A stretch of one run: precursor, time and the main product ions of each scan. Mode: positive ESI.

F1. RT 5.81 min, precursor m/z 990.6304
>70% at m/z 208.0602.
10-30% at m/z 209.0616 / 598.3377.
<10% at m/z 162.0537 / 190.0513 / 355.2638 / 373.2698 / 580.3315 / 599.3400.

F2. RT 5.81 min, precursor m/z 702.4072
>70% at m/z 333.1806.
10-30% at m/z 277.2165 / 334.1790 / 357.2796 / 474.2569.
<10% at m/z 137.0593 / 147.0433 / 161.1328 / 172.1080 / 175.1365 / 180.1030 / 199.1656 / 227.1731 / 229.1581 / 235.1752 / 279.2243 / 287.1741 / 289.1487 / 293.2129 / 315.1721 / 446.2665 / 496.2703.

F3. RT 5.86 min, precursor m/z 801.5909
>70% at m/z 413.2657.
30-70% at m/z 373.2733 / 391.2837.
10-30% at m/z 355.2622 / 357.2785 / 374.2784 / 392.2875 / 414.2691.
<10% at m/z 309.2550 / 337.2507 / 339.2665 / 356.2660 / 358.2798 / 375.2815 / 393.2889 / 408.3118 / 415.2773.

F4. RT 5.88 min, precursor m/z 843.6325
>70% at m/z 357.2780 / 373.2737 / 397.3087 / 415.3217.
30-70% at m/z 309.2591 / 355.2625 / 391.2844.
10-30% at m/z 310.2580 / 339.2747 / 356.2683 / 358.2773 / 374.2765 / 375.2869 / 392.2903 / 398.3136 / 416.3213.
<10% at m/z 135.1174 / 159.1114 / 243.2114 / 337.2598 / 379.3034 / 413.3053.

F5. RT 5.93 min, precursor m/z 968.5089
>70% at m/z 192.0648.
10-30% at m/z 146.0572 / 208.0646 / 415.3219 / 577.3248 / 968.5096.
<10% at m/z 77.0396 / 116.0748 / 180.1139 / 190.0531 / 207.0605 / 293.2537 / 351.1999 / 397.3054 / 399.3466 / 413.1668 / 425.3425 / 480.3678 / 575.3433 / 582.3416 / 582.3781 / 898.5195.

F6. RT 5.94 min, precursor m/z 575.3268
>70% at m/z 271.1786.
30-70% at m/z 299.1749.
10-30% at m/z 124.1119 / 158.0931 / 172.1144 / 272.1801 / 319.1820.
<10% at m/z 116.0733 / 137.1299 / 143.0804 / 145.1015 / 159.1140 / 177.0587 / 206.0946 / 229.1629 / 239.1480 / 269.1503 / 300.1691 / 315.1900 / 320.1868 / 347.1805 / 412.2545.

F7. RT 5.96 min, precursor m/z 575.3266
>70% at m/z 271.1803.
30-70% at m/z 299.1748.
10-30% at m/z 158.0966 / 172.1151 / 206.0965 / 272.1846 / 319.1824.
<10% at m/z 116.0729 / 121.1043 / 124.1108 / 159.0955 / 177.0524 / 229.1548 / 299.1215 / 300.1766 / 320.1850 / 347.1783 / 348.1793 / 412.2606.

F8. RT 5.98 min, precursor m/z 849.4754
>70% at m/z 437.1924.
30-70% at m/z 119.0855 / 415.2130 / 438.1964.
10-30% at m/z 135.0787 / 287.1730 / 315.1696 / 416.2122 / 456.2493 / 480.2469.
<10% at m/z 116.0692 / 120.0934 / 220.0905 / 229.1512 / 279.1719 / 281.1376 / 282.1370 / 384.2208 / 412.2178 / 436.2322 / 541.3466 / 593.3240.

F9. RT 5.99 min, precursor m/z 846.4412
>70% at m/z 415.2119.
30-70% at m/z 119.0852.
10-30% at m/z 135.0828 / 281.1395 / 416.2160 / 417.2222 / 437.1940 / 480.2449.
<10% at m/z 135.0586 / 136.0820 / 147.0634 / 177.0540 / 208.0585 / 277.1046 / 282.1445 / 295.1130 / 315.1753 / 412.2226 / 428.2589 / 433.2688 / 481.2501 / 734.4280.

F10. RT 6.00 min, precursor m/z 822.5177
>70% at m/z 415.2086.
30-70% at m/z 119.0850 / 281.1396 / 437.1949.
10-30% at m/z 135.0803 / 416.2163 / 438.1891.
<10% at m/z 127.0177 / 147.0672 / 162.0578 / 175.1499 / 208.0621 / 209.0520 / 279.1380 / 295.1251 / 355.2375 / 373.2806 / 404.3516 / 411.2856 / 411.3545 / 413.2725 / 432.2393.

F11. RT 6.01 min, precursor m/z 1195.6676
>70% at m/z 208.0604.
30-70% at m/z 598.3388.
10-30% at m/z 209.0634 / 355.2592.
<10% at m/z 162.0535 / 190.0472 / 210.0703 / 356.2650 / 562.3132 / 580.3407 / 581.3267 / 599.3444 / 620.3256.

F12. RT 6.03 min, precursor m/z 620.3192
>70% at m/z 230.0402.
30-70% at m/z 620.3192.
10-30% at m/z 413.2669 / 477.9901 / 540.0056.
<10% at m/z 162.0535 / 190.0481 / 191.0572 / 208.0588 / 231.0441 / 355.2620 / 356.2621 / 393.9705 / 395.9777 / 413.9789 / 414.2747 / 415.9776 / 431.2751 / 455.9904 / 475.9937 / 558.0188.

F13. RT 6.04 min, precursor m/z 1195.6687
>70% at m/z 208.0590.
10-30% at m/z 580.3217 / 598.3401.
<10% at m/z 162.0536 / 209.0609 / 355.2642 / 562.3152 / 581.3314 / 599.3403.

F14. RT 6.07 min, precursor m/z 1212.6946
>70% at m/z 208.0596.
30-70% at m/z 598.3323.
10-30% at m/z 209.0640 / 355.2648 / 580.3234 / 581.3243 / 599.3422 / 615.3723 / 620.3259.
<10% at m/z 230.0409 / 267.1480 / 356.2679 / 562.3020 / 562.3374 / 599.2691 / 600.3487 / 616.3864 / 621.3073 / 636.2837 / 1079.8479 / 1195.6941 / 1196.6985.

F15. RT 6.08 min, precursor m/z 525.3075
>70% at m/z 184.0750.
10-30% at m/z 185.0773 / 269.1638 / 297.1540.
<10% at m/z 107.0868 / 111.0810 / 133.1041 / 150.0574 / 227.1741 / 270.1687 / 298.1596 / 321.2531.

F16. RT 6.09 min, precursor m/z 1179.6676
>70% at m/z 208.0602.
10-30% at m/z 192.0628 / 598.3458.
<10% at m/z 162.0523 / 190.0456 / 193.0703 / 205.1126 / 209.0609 / 210.0639 / 229.1440 / 355.2607 / 357.2682 / 546.3289 / 562.3224 / 563.3128 / 564.3453 / 580.3238 / 582.3420 / 583.3446 / 599.3364 / 600.3230 / 620.3395.

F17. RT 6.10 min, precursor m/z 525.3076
>70% at m/z 184.0753.
30-70% at m/z 269.1627.
10-30% at m/z 150.0582 / 185.0793.
<10% at m/z 95.0753 / 109.1000 / 116.0729 / 121.1020 / 133.1001 / 147.1179 / 149.1320 / 151.1079 / 171.1168 / 175.1508 / 187.1529 / 229.1556 / 232.0937 / 270.1620 / 297.1624 / 321.2585 / 339.2746 / 488.3190.

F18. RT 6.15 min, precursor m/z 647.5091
>70% at m/z 279.2312.
10-30% at m/z 261.2209 / 280.2339 / 297.2410 / 335.2190.
<10% at m/z 107.0856 / 109.0990 / 123.1154 / 135.1148 / 137.1337 / 147.1203 / 155.1049 / 161.1322 / 187.1479 / 223.1686 / 243.2073 / 262.2256 / 298.2489 / 315.2545 / 336.2218 / 357.2745.

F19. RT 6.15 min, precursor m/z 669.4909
>70% at m/z 669.4919.
<10% at m/z 105.0674 / 131.0866 / 143.1037 / 149.1344 / 177.0924 / 178.0861 / 179.0854 / 201.1656 / 277.2167 / 279.2336 / 280.2342 / 307.1908 / 349.1613 / 357.2775 / 358.2407 / 390.2252 / 416.7397 / 431.1592 / 435.2038 / 496.2455 / 667.4481.

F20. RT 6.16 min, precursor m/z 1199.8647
>70% at m/z 415.2812.
30-70% at m/z 807.5750 / 808.5797.
10-30% at m/z 416.2851.
<10% at m/z 357.2807 / 410.3253 / 411.3282 / 417.2888 / 433.2914 / 785.5958 / 786.6011 / 809.5834.

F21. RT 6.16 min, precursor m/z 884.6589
>70% at m/z 456.3469.
30-70% at m/z 457.3494 / 474.3571 / 492.3661.
10-30% at m/z 475.3655 / 493.3685.
<10% at m/z 184.0726 / 189.1258 / 203.1445 / 205.1631 / 339.2630 / 357.2813 / 456.2849 / 458.3514 / 471.2635 / 491.3135 / 492.3173 / 493.2560 / 493.2855 / 494.3499 / 494.4053 / 495.2801.

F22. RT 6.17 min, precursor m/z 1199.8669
>70% at m/z 415.2814 / 807.5741.
30-70% at m/z 808.5773.
10-30% at m/z 416.2849 / 809.5812.
<10% at m/z 357.2781 / 410.3274 / 411.3301 / 417.2874 / 433.2919 / 434.2959 / 785.5903 / 786.5970 / 787.6000 / 810.5812.

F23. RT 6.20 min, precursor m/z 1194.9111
>70% at m/z 410.3260 / 415.2819.
30-70% at m/z 785.5941 / 807.5757.
10-30% at m/z 357.2797 / 375.2888 / 411.3288 / 786.5970.
<10% at m/z 358.2813 / 376.2946 / 393.2956 / 412.3358 / 416.2844 / 433.2905 / 608.4217 / 767.5762 / 787.5976 / 808.5843.

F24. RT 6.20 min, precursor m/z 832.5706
>70% at m/z 440.2755.
30-70% at m/z 299.2557.
10-30% at m/z 300.2591 / 422.2673 / 438.3546 / 441.2787.
<10% at m/z 155.0099 / 189.1229 / 198.0521 / 229.0435 / 268.2638 / 299.2161 / 357.2801 / 358.2853 / 379.2158 / 423.2701 / 437.1735 / 438.2659 / 439.3586 / 442.2808 / 502.2869 / 637.4518.

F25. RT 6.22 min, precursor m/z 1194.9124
>70% at m/z 410.3264 / 415.2817 / 807.5758.
30-70% at m/z 357.2764 / 785.5951.
10-30% at m/z 375.2884 / 411.3300 / 433.2916 / 786.5953.
<10% at m/z 358.2787 / 376.2971 / 393.3002 / 408.3087 / 412.3376 / 413.2687 / 414.2709 / 416.2857 / 767.5881 / 787.6002 / 802.6202 / 808.5828 / 823.5425.

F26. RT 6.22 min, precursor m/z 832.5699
>70% at m/z 299.2576 / 440.2773.
30-70% at m/z 422.2650.
10-30% at m/z 216.0639 / 300.2582 / 438.3611 / 441.2744.
<10% at m/z 145.1013 / 155.0184 / 198.0526 / 268.2610 / 379.2207 / 385.3053 / 423.2759 / 423.3323 / 436.2545 / 437.1925 / 438.2262 / 439.3632 / 442.2859 / 443.2904 / 734.9211.

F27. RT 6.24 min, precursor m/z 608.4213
>70% at m/z 357.2800.
10-30% at m/z 181.1217 / 358.2812.
<10% at m/z 92.0569 / 95.0859 / 175.1042 / 187.1433 / 211.1379 / 214.1395 / 219.0964 / 223.1474 / 243.1714 / 243.2059 / 283.2180 / 287.1953 / 339.2732 / 431.2545 / 449.2627 / 471.2713 / 599.3955 / 606.3549 / 606.4294.

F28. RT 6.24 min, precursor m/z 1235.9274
>70% at m/z 415.3204.
30-70% at m/z 843.6323.
10-30% at m/z 357.2798 / 375.2931 / 397.3134 / 413.3099 / 416.3230 / 433.3315 / 841.5165 / 843.5109 / 844.6397.
<10% at m/z 358.2803 / 376.2993 / 398.3074 / 434.3398 / 449.3269 / 468.3678 / 785.5987 / 786.6060 / 825.6336 / 840.5049 / 842.5138.

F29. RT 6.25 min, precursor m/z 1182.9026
>70% at m/z 357.2782 / 786.5955.
30-70% at m/z 358.2812 / 375.2883 / 785.5916 / 787.5983.
10-30% at m/z 359.2847 / 376.2919.
<10% at m/z 339.2682 / 377.2945 / 393.2986 / 394.3034 / 767.5807 / 768.5850 / 769.5872 / 788.6012.

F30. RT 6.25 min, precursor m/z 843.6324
>70% at m/z 397.3119 / 415.3195.
30-70% at m/z 357.2802 / 398.3117.
10-30% at m/z 122.0269 / 358.2762 / 395.2907 / 397.2668 / 399.3257 / 413.3059 / 416.3216 / 451.3132.
<10% at m/z 130.0503 / 181.1203 / 227.1776 / 277.2124 / 282.2817 / 331.1466 / 359.2806 / 431.1956 / 449.2951 / 453.2607.

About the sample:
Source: Mus musculus
MS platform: maXis
Study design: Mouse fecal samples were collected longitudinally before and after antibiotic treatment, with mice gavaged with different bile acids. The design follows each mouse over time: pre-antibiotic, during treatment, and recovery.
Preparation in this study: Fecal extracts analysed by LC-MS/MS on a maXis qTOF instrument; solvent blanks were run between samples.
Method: maXis qTOF, LC-MS/MS
Material: feces
Time: before antibiotics
Treatment: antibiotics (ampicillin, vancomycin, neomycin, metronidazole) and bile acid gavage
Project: Antibiotic Mice Gavage Fecal Longitudinal Study
